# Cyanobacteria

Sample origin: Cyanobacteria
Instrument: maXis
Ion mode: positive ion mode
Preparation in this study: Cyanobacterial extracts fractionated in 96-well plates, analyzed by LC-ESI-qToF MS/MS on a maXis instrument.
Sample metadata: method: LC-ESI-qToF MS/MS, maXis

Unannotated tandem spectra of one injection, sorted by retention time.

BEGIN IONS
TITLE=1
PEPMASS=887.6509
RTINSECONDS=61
870.5526 99
869.5585 109
828.5748 83
827.5626 86
610.2731 242
609.2682 636
608.2736 291
607.2592 123
593.2615 97
592.2590 382
591.2590 999
590.2532 68
560.2373 118
559.2295 229
551.2823 100
550.2626 87
549.2530 314
548.2504 116
532.2413 140
531.2370 328
504.2449 82
226.9506 136
END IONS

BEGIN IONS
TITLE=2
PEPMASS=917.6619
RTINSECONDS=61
831.5557 92
640.2872 276
639.2792 594
638.2708 168
637.1106 93
624.2504 200
623.2563 349
622.2701 342
621.2697 999
607.2647 97
590.2396 145
589.2427 290
580.2600 162
579.2559 192
566.8856 95
566.2490 115
562.2471 93
561.2543 97
553.2712 107
552.2703 211
551.2667 324
226.9505 184
END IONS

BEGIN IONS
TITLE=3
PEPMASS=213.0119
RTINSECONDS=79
211.1300 92
176.0070 379
169.1359 69
154.9405 63
150.9535 58
147.0030 230
146.0065 999
137.9971 120
137.0013 983
135.0526 206
134.9773 155
134.9467 67
130.0199 67
125.9831 205
125.0133 125
116.0048 201
113.0939 64
106.9987 491
101.0001 61
100.0783 76
97.9942 268
74.8738 58
END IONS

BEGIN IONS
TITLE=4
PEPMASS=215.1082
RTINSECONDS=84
177.0045 66
176.0089 256
158.0125 46
148.0023 76
147.9273 46
147.0041 154
146.0058 883
141.8172 42
139.1143 49
138.9990 40
137.9985 93
137.0007 999
136.8864 40
132.9637 42
127.0262 43
125.0101 42
117.0044 70
116.0038 402
106.9984 376
101.0062 46
97.9937 212
62.9367 42
END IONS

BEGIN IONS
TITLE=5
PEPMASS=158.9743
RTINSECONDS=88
156.9933 49
149.9648 59
148.0000 56
147.0078 51
146.0056 474
142.9949 51
138.9927 62
138.0201 51
137.9971 95
137.0008 268
133.9775 53
131.0475 54
125.9741 68
118.9453 49
117.0032 111
116.0043 597
109.0046 60
107.9982 56
106.9983 999
99.9895 65
98.9925 163
97.9938 765
END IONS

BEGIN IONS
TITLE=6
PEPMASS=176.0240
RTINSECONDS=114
158.9644 89
147.0034 104
146.0054 477
138.9617 68
137.9964 115
137.0006 585
134.9792 65
134.9527 140
130.0631 71
125.0090 229
119.1473 81
117.0000 115
116.9312 89
116.0049 999
108.9928 115
107.9932 152
107.9787 81
106.9996 569
101.0042 240
100.0720 143
98.9912 71
97.9937 553
END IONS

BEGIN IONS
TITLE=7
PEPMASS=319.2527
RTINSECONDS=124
261.0870 62
258.9915 55
258.0817 59
243.8810 65
243.0674 87
242.9822 96
242.0013 74
240.9872 430
200.9669 62
199.0727 55
198.9913 77
188.1280 65
180.9818 457
179.9750 74
178.8688 59
165.1736 62
163.9797 59
163.0036 72
162.9721 999
162.8849 68
147.9493 78
116.9655 102
END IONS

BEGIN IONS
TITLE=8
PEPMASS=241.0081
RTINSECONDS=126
239.1182 84
234.9361 92
215.0486 67
213.0193 72
207.0551 67
190.9388 56
188.9832 71
180.9842 127
177.0872 64
170.9705 77
166.9970 58
165.0898 69
163.9752 53
162.9716 999
161.9489 64
161.0839 58
134.9790 74
131.0885 104
125.0332 75
113.0621 66
112.9204 56
END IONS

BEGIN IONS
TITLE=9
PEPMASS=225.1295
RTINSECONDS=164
223.0910 252
217.0224 168
209.0639 149
209.0093 152
207.0965 999
203.9734 149
196.1096 226
189.1524 158
183.9662 152
183.0712 168
181.9816 168
169.0240 191
165.0887 178
163.0787 349
162.9707 152
152.9843 152
149.0908 171
146.9906 178
141.0562 181
129.0365 175
123.0426 149
107.0847 162
END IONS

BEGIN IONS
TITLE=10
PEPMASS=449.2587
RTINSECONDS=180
447.2918 107
447.2010 999
433.2156 92
431.2040 221
384.1488 104
376.3141 102
369.1220 110
317.1363 194
315.0856 127
289.1467 114
281.1299 98
275.1207 104
267.0989 93
250.1085 178
239.0914 88
221.1140 119
215.0821 96
193.1133 183
153.0522 146
141.0513 90
137.0829 96
117.0742 95
END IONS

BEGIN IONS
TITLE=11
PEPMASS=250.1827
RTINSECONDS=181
248.1357 440
247.1276 739
222.1265 646
221.1176 533
213.0842 413
207.1362 453
207.1023 999
205.0393 346
198.1116 353
187.0549 346
181.0838 486
180.0560 366
165.0569 346
163.1155 386
160.0460 399
159.1209 433
155.0801 340
134.9805 420
123.0793 333
119.0440 399
107.0881 353
105.0693 446
END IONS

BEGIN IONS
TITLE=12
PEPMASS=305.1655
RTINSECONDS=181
303.2007 465
303.1594 999
303.1220 718
287.1589 335
266.1172 351
245.1498 421
243.1333 491
231.1308 329
216.0836 319
205.0192 308
201.0852 367
193.1177 858
193.0842 405
193.0602 340
191.0359 308
183.0654 470
180.0425 313
175.0495 459
167.0750 313
139.1151 319
136.0270 340
96.0396 319
END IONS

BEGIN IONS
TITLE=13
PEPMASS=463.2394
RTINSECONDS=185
463.2353 139
461.2467 99
448.3016 134
431.3012 205
430.2941 555
413.2842 90
412.2821 999
383.0760 87
377.1603 82
347.1227 83
337.2517 340
333.1286 106
319.2444 105
292.2596 82
227.1728 110
227.1421 83
223.1543 79
202.1199 78
199.1466 138
187.1490 114
175.1467 78
97.0288 91
END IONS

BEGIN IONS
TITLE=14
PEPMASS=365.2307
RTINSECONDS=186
363.1783 999
363.1391 428
337.1403 312
329.1457 153
307.0998 162
303.1245 162
291.0791 159
289.1685 178
273.1169 184
257.1596 153
243.1048 156
233.1241 165
227.1416 159
194.0344 165
193.0848 162
191.0860 159
177.0640 150
161.1012 181
152.0760 225
131.0847 259
129.0783 159
117.0761 150
END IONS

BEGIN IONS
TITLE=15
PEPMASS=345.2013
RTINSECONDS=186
337.1951 694
296.0903 666
277.0247 708
275.1325 680
269.0605 722
265.1058 999
263.1458 708
261.1481 638
247.1333 749
221.1147 652
220.0034 666
194.9836 638
189.1288 999
175.1502 722
175.0098 791
154.0234 680
139.0491 625
137.0559 625
135.0723 736
123.1276 666
122.0150 638
97.9937 777
END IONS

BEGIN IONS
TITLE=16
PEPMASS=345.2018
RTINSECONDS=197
343.1852 999
343.1533 508
343.0887 432
305.1653 397
283.0842 555
275.9692 339
265.0716 870
255.1129 345
240.2316 637
239.1002 339
237.0798 485
189.0932 315
181.1220 555
180.9843 450
163.1083 531
162.9736 648
151.0617 397
151.0397 368
135.1200 555
131.0916 310
122.1118 333
106.0751 339
END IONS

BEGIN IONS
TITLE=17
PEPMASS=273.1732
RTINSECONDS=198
271.1862 999
248.1200 263
245.1134 328
241.1186 424
221.0506 290
217.2552 322
210.0473 311
207.1326 263
205.0474 285
204.1110 269
196.9840 311
196.0327 328
193.1208 285
183.0777 274
181.0477 311
179.0037 269
175.1125 279
172.9990 285
167.0594 322
115.9826 295
105.0682 269
95.0823 290
END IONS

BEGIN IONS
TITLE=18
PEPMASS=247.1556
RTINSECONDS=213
245.1189 190
245.0776 999
237.0391 140
206.0940 174
205.0953 138
204.1068 367
204.0734 146
202.1335 151
191.0757 143
189.0845 219
183.0529 270
182.1037 172
181.0695 143
180.0438 148
168.9913 250
165.0203 193
162.0606 286
160.0109 161
159.0724 143
147.1183 265
134.9827 151
132.9965 148
END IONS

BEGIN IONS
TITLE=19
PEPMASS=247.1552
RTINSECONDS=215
245.0782 999
214.0994 154
204.1052 248
203.1015 408
199.9974 146
189.0462 157
187.0867 175
180.0585 254
179.1031 165
179.0365 296
175.1041 144
168.9887 256
166.9982 139
165.1252 136
162.9717 316
158.0325 144
157.1033 144
154.0033 152
151.0061 256
141.9976 136
121.0998 165
71.0720 141
END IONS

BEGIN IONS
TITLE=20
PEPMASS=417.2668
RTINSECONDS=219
415.2075 999
414.1812 87
401.2232 105
383.2158 90
373.1808 93
371.1823 89
367.6730 67
340.1445 63
335.2205 64
333.1726 64
288.1369 61
264.1323 72
247.1286 61
229.0017 68
221.1062 64
207.2529 71
190.0135 61
149.1427 71
117.0113 60
113.0566 60
98.9751 66
97.0639 60
END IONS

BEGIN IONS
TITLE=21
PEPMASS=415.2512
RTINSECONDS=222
413.2652 240
413.1935 999
399.1559 237
373.1846 167
371.2304 194
371.1750 298
370.1844 167
369.0175 182
347.1668 158
338.0612 191
310.1380 164
255.0446 158
249.1361 188
247.0889 264
245.1099 270
232.0504 200
205.1212 167
165.1228 179
161.0970 164
151.0224 164
135.0850 158
127.1119 158
END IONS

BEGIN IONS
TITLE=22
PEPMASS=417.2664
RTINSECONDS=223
415.2078 999
414.1917 634
400.2258 270
371.1812 580
333.1664 266
303.1505 201
285.1463 215
283.0956 201
279.1264 237
263.1197 233
237.1116 284
234.1088 208
223.1194 252
220.9458 219
193.1261 212
186.1464 197
174.1393 230
155.1069 193
151.0518 306
134.0564 190
109.0649 273
105.0730 204
END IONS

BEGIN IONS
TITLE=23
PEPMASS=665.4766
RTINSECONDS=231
658.2672 373
610.2767 343
587.2891 395
469.1464 403
466.2624 358
459.8394 395
439.2083 388
438.1917 477
437.1847 999
389.1679 328
331.0725 440
329.1692 723
250.0385 455
237.0579 350
229.1165 336
226.9555 328
194.0897 432
181.1171 418
169.0508 343
157.0611 358
139.0795 343
121.0999 373
END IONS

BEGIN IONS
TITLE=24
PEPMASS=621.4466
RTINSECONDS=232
619.2775 357
583.2774 324
525.2255 311
475.3001 318
412.0811 305
396.9720 292
351.1904 324
346.1886 376
345.1715 999
344.0997 350
333.2014 298
329.1689 298
328.1567 298
311.0949 396
304.0381 337
280.1266 292
272.0914 298
257.1561 441
221.1203 415
155.1044 331
151.0713 370
123.1164 298
END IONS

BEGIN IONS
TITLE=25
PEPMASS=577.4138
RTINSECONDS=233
575.3144 954
575.2725 803
574.2911 712
507.2664 999
502.9950 681
456.2238 727
423.1098 697
419.2193 697
350.1916 742
346.1700 681
342.1386 924
336.1430 666
332.2249 666
318.9217 666
307.1586 666
276.1572 681
251.1252 681
247.0079 893
207.0324 772
175.0622 697
173.1375 681
149.0674 742
END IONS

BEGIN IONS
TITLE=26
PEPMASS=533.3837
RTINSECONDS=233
531.2654 945
470.1814 652
457.2349 985
441.1999 679
437.0588 599
413.1604 666
375.0746 626
367.0704 679
357.1752 679
336.0846 639
323.7054 733
303.0603 706
279.0950 666
263.1313 613
261.1092 586
245.1473 599
205.0756 679
194.0508 733
177.0505 999
161.0919 706
151.1129 613
105.9806 666
END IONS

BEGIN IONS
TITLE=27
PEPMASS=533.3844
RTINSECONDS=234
531.8409 500
531.2953 521
531.2170 999
485.2127 510
402.7380 663
345.2412 543
303.1122 532
296.0785 543
283.1222 521
210.1594 565
209.0732 565
207.1125 510
197.1317 554
197.0926 510
195.0111 575
190.0903 586
181.0313 543
168.1102 521
149.0600 500
137.0940 489
127.0400 532
81.9370 934
END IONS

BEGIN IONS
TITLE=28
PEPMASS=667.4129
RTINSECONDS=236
453.2230 84
417.2112 80
411.8992 89
388.1948 82
386.2016 89
384.1590 85
347.1773 170
346.1714 145
345.1651 999
345.0083 75
339.1707 77
317.2109 79
283.0987 77
210.0815 77
207.1383 80
205.0812 75
188.1117 79
187.1032 80
177.0570 84
165.1313 84
150.0700 90
137.0008 80
END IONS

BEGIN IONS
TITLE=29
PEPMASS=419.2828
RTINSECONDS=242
417.2203 999
403.2496 200
400.2276 172
399.2249 202
371.1805 205
363.1876 143
355.2273 266
345.1627 563
333.1676 359
331.1517 348
281.0531 149
261.1476 161
247.1269 302
231.1386 151
223.1310 190
223.0605 141
214.1158 143
207.0989 154
181.0847 141
178.0932 397
169.1024 143
95.0491 161
END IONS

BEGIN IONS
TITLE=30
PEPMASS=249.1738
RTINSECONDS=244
247.1300 999
231.1372 865
220.1239 300
211.1008 327
187.1104 538
187.0731 289
179.0693 383
171.0774 305
166.0855 344
163.1096 827
162.0708 427
161.0576 399
160.0201 289
159.0750 444
147.0284 300
135.1156 466
133.0948 294
129.0690 416
121.0990 422
119.0849 294
100.9887 305
86.8784 322
END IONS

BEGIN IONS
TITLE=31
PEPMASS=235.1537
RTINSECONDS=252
233.1523 555
218.9714 999
211.0868 567
205.1556 580
202.9978 555
196.0938 580
185.1405 580
182.0719 592
181.0636 703
174.0658 580
173.0931 604
167.0695 567
155.0896 567
155.0029 678
145.0716 851
144.0470 765
139.0732 617
137.0918 542
133.1019 580
124.0346 691
122.0567 567
109.1072 567
END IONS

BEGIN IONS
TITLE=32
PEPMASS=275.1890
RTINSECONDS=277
273.1443 999
273.1086 178
235.1272 235
232.9241 146
229.1160 178
224.1012 135
223.1102 124
211.0633 124
205.1097 135
204.9871 135
199.0671 124
197.0136 130
196.0323 130
195.0944 192
191.1428 224
171.1113 165
167.0590 175
166.0574 149
151.1201 251
145.0924 130
135.0789 221
119.0830 124
END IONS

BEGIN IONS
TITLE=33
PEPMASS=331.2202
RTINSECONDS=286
329.1681 999
313.1479 174
289.1443 185
253.1507 171
252.0689 199
247.0609 178
245.1253 213
240.1069 227
225.1750 210
223.1727 185
221.1128 295
191.1485 164
180.9857 206
172.0863 174
158.1077 206
157.0997 199
155.0919 178
144.0382 164
141.0814 231
135.1113 164
134.1046 167
91.9168 174
END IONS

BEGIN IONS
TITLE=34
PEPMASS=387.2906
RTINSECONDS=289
385.2270 771
382.9231 260
345.1484 271
342.2081 250
322.0172 271
310.2102 346
309.2439 282
309.2000 999
295.0963 346
286.1133 340
240.1253 287
232.1046 255
222.1154 250
207.0923 245
205.0924 250
203.1062 287
187.0431 260
150.0675 266
147.1152 255
138.0509 245
121.0669 271
97.0991 276
END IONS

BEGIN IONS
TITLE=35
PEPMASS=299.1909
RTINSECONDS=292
297.1873 999
269.0696 433
267.1243 478
258.2515 584
257.2456 495
251.1968 592
245.1252 575
238.0789 601
223.9432 407
221.1082 416
213.0977 407
203.0059 416
199.1372 425
177.1324 460
159.9647 425
155.1042 681
147.1162 416
140.1539 425
116.9617 442
113.1007 407
97.9087 478
95.0840 416
END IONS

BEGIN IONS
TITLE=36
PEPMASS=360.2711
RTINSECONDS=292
337.0553 400
328.1946 436
325.2392 427
313.1724 845
305.2082 518
268.1010 445
260.1483 390
257.1877 400
248.1630 473
247.1327 409
228.1740 400
217.1548 700
204.9557 418
187.1412 536
158.9670 581
157.0983 999
149.0566 427
119.0757 400
118.0770 436
106.0727 400
105.0708 381
97.0070 400
END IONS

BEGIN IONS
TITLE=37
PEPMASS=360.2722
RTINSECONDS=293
344.2158 618
331.1845 631
329.2079 999
286.3122 657
285.1785 749
282.9045 671
262.1639 684
262.0553 671
215.1596 618
202.0403 828
181.1116 723
180.0816 605
175.0779 605
163.0782 631
153.0516 605
149.1343 657
139.0442 618
137.0567 697
132.0843 723
107.0856 881
97.0796 697
93.0767 841
END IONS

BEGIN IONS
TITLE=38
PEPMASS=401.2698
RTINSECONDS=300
399.2125 510
399.1609 264
384.2230 238
369.1586 224
355.1871 999
352.6912 242
341.2173 211
325.9252 246
319.1169 216
316.2014 246
296.2927 664
269.1483 356
263.1775 317
260.9353 224
259.1261 216
233.0152 233
193.1203 238
193.0855 264
167.0657 330
150.1748 255
138.1211 295
124.0876 216
END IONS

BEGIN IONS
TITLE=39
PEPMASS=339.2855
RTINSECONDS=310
337.2338 999
337.1753 251
337.1057 442
325.1883 267
299.1675 246
299.0712 240
298.1599 257
297.0853 235
293.1776 273
289.0420 246
282.0275 257
273.1452 246
263.1672 235
259.2823 229
255.1932 306
253.0708 235
240.0816 240
195.0328 278
173.1317 240
150.0574 257
135.0393 262
114.0655 273
END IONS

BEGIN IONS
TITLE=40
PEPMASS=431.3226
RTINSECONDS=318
429.2285 357
388.6643 324
382.0505 311
374.4299 298
373.2064 311
369.1385 337
353.0451 318
351.1817 318
350.4250 318
319.1859 305
300.1079 298
282.1377 298
255.0882 331
255.0533 363
250.0816 305
240.1278 350
239.0866 837
226.9494 999
209.0726 331
159.1147 350
144.0941 298
137.0586 337
END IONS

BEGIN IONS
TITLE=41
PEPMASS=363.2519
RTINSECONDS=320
361.2327 999
361.1524 292
360.2343 284
349.1263 196
320.0305 192
303.1577 181
286.1448 273
285.1431 572
263.7034 181
252.1852 177
237.1582 192
225.1326 204
221.1261 188
219.0766 192
204.1840 238
195.1245 196
185.1317 215
165.1284 211
152.0999 184
135.0832 192
121.0973 204
108.0513 192
END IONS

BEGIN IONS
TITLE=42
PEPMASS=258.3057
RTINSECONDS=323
256.2951 968
256.2609 575
246.1009 681
241.9941 545
240.2697 575
229.1701 681
223.1453 560
210.1011 575
207.1692 681
207.0637 575
206.0279 605
198.9009 772
197.0948 802
195.0494 681
190.1830 999
179.9667 651
177.9912 666
175.1143 727
175.0669 666
144.9866 741
141.0338 651
130.0722 605
END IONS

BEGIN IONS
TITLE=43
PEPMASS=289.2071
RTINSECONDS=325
287.3123 551
287.2044 385
287.1641 999
287.1108 370
271.8969 362
271.1677 385
253.0423 362
247.1478 385
233.0845 346
231.1380 354
228.1284 370
222.9254 354
222.1031 370
220.9273 338
213.1118 346
211.0223 370
175.1406 393
161.1470 362
156.1267 385
155.0841 409
129.0709 378
115.9521 385
END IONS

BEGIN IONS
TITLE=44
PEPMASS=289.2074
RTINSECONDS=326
287.3113 999
287.1609 781
273.2261 320
272.1758 295
269.1866 352
266.1132 390
262.1029 307
253.1373 295
228.8955 307
220.1087 307
218.0821 295
209.1071 295
205.0949 365
203.0367 416
194.9966 320
184.0528 314
180.0815 295
176.0108 307
142.0803 359
136.9699 295
130.9998 384
109.1026 288
END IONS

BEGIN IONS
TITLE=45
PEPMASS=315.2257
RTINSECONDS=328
315.2218 999
313.2043 495
313.1776 415
285.1875 330
275.1219 197
268.9251 189
258.2667 185
253.1402 177
250.1192 201
249.0000 197
242.9979 201
235.1315 197
187.0779 185
186.9256 185
173.1341 234
172.0856 177
169.0241 177
166.0722 230
149.0594 197
137.0958 185
125.0600 189
123.0827 238
END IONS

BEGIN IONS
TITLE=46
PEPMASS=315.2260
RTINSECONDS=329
313.3192 639
313.2072 719
313.1729 999
299.2054 692
293.0715 573
277.2516 506
277.1405 626
273.1736 719
273.1449 706
271.2061 600
254.2083 586
249.1852 600
235.2072 586
231.1347 639
217.1160 666
191.1363 532
165.1271 519
159.0443 879
151.1488 519
148.0843 679
119.0864 559
96.1188 653
END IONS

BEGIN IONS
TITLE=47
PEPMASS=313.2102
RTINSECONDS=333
311.2137 581
311.1575 581
306.8826 756
306.1509 635
287.9979 635
286.1266 581
271.1631 999
270.0823 716
267.1469 756
261.1666 756
251.2019 621
249.1891 635
202.9462 756
202.0089 581
197.1062 608
186.9260 581
162.1314 594
153.1646 608
127.0757 581
125.0581 567
121.0340 594
101.0066 608
END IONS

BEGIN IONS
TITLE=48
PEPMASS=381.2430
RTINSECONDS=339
379.2054 753
371.2097 953
361.2376 999
356.9858 722
335.1700 738
334.8003 892
333.2110 799
327.1612 722
325.2240 769
318.1711 753
296.0638 999
279.1970 830
279.1505 738
267.2082 846
249.1603 769
240.0691 722
228.8954 876
221.1253 753
203.0536 846
148.0892 861
119.0822 815
109.0610 907
END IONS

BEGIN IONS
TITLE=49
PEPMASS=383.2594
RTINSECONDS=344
381.1959 923
381.1575 999
374.1641 623
354.1639 483
348.3493 505
336.7659 591
335.1967 741
334.2507 569
311.0656 547
305.2088 720
301.2108 591
271.1294 505
257.1934 483
235.1305 505
227.1824 494
225.1496 634
211.1494 569
207.1404 472
195.1418 537
193.1778 623
185.1315 612
153.1249 505
END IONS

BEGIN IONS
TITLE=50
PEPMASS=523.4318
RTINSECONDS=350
520.3229 49
443.7851 42
425.2188 42
419.1630 82
395.0853 41
382.1242 48
347.0912 45
316.1190 42
292.1907 41
291.1921 89
289.1399 41
285.2111 42
277.1425 98
275.1980 60
274.1823 201
274.1490 43
273.1815 999
227.1464 52
203.0705 42
162.9734 43
132.1754 43
109.0630 40
END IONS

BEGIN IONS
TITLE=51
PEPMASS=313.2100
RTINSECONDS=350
313.2089 65
311.1427 73
293.9343 45
292.1955 73
291.1934 115
291.1630 51
275.1956 50
274.1866 241
273.1802 999
255.1198 45
235.1335 49
233.0843 51
229.7814 50
203.1074 67
185.0096 54
161.0938 47
159.0770 54
152.9402 53
137.1331 51
121.0994 67
111.0757 48
95.0973 55
END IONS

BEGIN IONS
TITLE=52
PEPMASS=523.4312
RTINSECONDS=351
521.2449 38
521.1723 45
308.0824 30
291.2282 30
291.1914 139
274.1845 284
273.1817 999
237.1649 32
233.1147 32
END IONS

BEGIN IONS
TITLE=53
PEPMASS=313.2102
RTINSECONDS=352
313.2148 99
311.1735 33
297.1815 32
294.2175 34
291.1933 138
288.1965 43
274.1843 202
273.1807 999
268.0969 36
265.1776 42
253.2162 39
247.1101 38
237.9217 32
233.1147 32
232.0282 32
220.0170 32
217.1219 33
209.1530 32
203.1017 39
165.1247 31
137.0562 30
107.9685 35
END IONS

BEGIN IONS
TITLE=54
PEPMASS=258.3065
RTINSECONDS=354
256.2966 999
256.2666 465
249.1194 359
248.0182 288
238.1152 276
236.9926 276
224.1600 247
223.0620 241
219.1058 594
218.1613 241
215.1793 253
206.1992 270
197.9729 270
187.1161 265
181.1217 306
179.9639 247
175.9552 347
161.0231 306
158.0996 288
153.0683 259
149.0984 253
67.9969 312
END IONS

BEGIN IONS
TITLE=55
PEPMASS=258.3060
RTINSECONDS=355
256.2947 999
256.2593 571
253.2291 393
241.9476 437
241.0600 375
239.2405 366
227.1684 366
224.0857 401
216.9433 500
214.1676 419
204.9381 393
201.0904 446
192.9373 500
184.0231 419
179.9610 419
151.1221 500
143.1068 411
137.0983 464
121.0601 375
114.1356 446
111.0317 571
80.0990 446
END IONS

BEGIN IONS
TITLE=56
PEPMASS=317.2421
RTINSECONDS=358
315.2247 999
315.1902 561
301.2014 421
297.2049 429
293.1840 429
277.2086 394
274.1834 525
273.1799 394
259.1693 385
257.1230 473
255.8959 394
254.2178 385
242.2756 421
230.0891 482
199.0298 403
191.0840 456
180.9823 421
180.9261 394
162.9749 500
133.9958 403
123.1158 447
105.0317 385
END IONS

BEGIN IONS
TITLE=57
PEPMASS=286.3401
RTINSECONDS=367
284.2896 606
270.1639 640
263.0641 505
246.9415 550
245.8732 561
241.1560 539
219.0030 494
205.0865 516
197.0893 606
177.0315 539
176.9865 516
162.1313 752
157.0806 640
147.0837 606
144.1133 999
131.0819 584
123.1161 505
115.0539 516
109.1027 483
109.0653 539
101.0645 550
95.0489 606
END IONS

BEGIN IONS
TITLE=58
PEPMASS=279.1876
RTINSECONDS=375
279.1909 86
277.1758 175
277.1394 135
261.0359 88
259.0544 105
257.1616 120
240.9829 94
233.1241 86
223.0978 85
204.1043 73
198.1103 83
195.9064 77
189.1553 90
173.0976 92
167.0292 71
150.0247 173
149.0216 999
148.0675 120
147.1174 90
139.1142 92
121.0291 128
80.9383 81
END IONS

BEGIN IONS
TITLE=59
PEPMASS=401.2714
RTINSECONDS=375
399.2682 398
399.2134 999
353.2431 422
323.2176 617
315.1648 544
313.1754 398
313.1296 422
305.0964 431
301.1425 691
278.1077 512
273.1815 374
261.1502 471
254.0786 455
229.1576 366
215.1386 398
178.0974 455
172.0885 390
165.8007 398
162.0477 366
140.9960 431
137.0191 422
113.0963 422
END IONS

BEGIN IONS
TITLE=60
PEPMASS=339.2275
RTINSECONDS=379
336.3392 216
336.2918 233
319.2320 295
307.1295 250
303.1220 221
301.1389 999
288.2815 216
283.1451 216
275.1984 250
273.1849 261
261.1086 272
259.1347 221
253.1470 216
233.1516 244
229.1066 278
205.1920 210
202.2408 216
184.0260 238
181.1568 278
151.1052 278
147.0741 238
116.1301 221
END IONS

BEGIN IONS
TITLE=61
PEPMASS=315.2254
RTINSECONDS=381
313.1744 999
274.1957 451
273.1769 653
271.2314 547
271.1691 480
257.1459 701
256.1672 509
255.0955 490
251.2004 576
231.1746 490
213.1250 451
185.0966 451
183.1389 509
180.9908 576
167.1051 480
149.0233 442
147.1127 480
145.0986 471
127.0829 480
121.0646 979
117.0692 442
48.0377 471
END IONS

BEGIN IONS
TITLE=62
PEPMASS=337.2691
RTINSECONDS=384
335.2104 348
321.9135 314
319.2282 382
317.2034 236
301.3508 286
290.1804 264
289.2049 247
261.2181 286
258.2767 999
247.1107 241
243.0761 269
239.9371 320
203.1476 236
201.0400 286
194.1198 230
192.1313 410
187.1111 236
179.1079 241
149.0963 264
145.0994 253
135.0742 286
95.0471 253
END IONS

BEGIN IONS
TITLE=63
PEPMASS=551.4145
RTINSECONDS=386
551.4213 999
549.3109 552
549.2498 619
548.3272 524
479.2469 419
465.2524 571
435.5035 409
320.7149 457
309.1808 428
297.0994 657
290.1092 457
271.1476 457
244.1197 409
239.1209 409
232.1409 524
193.0869 438
189.1227 409
179.0417 533
172.0861 571
170.0922 476
153.0292 409
147.1176 409
END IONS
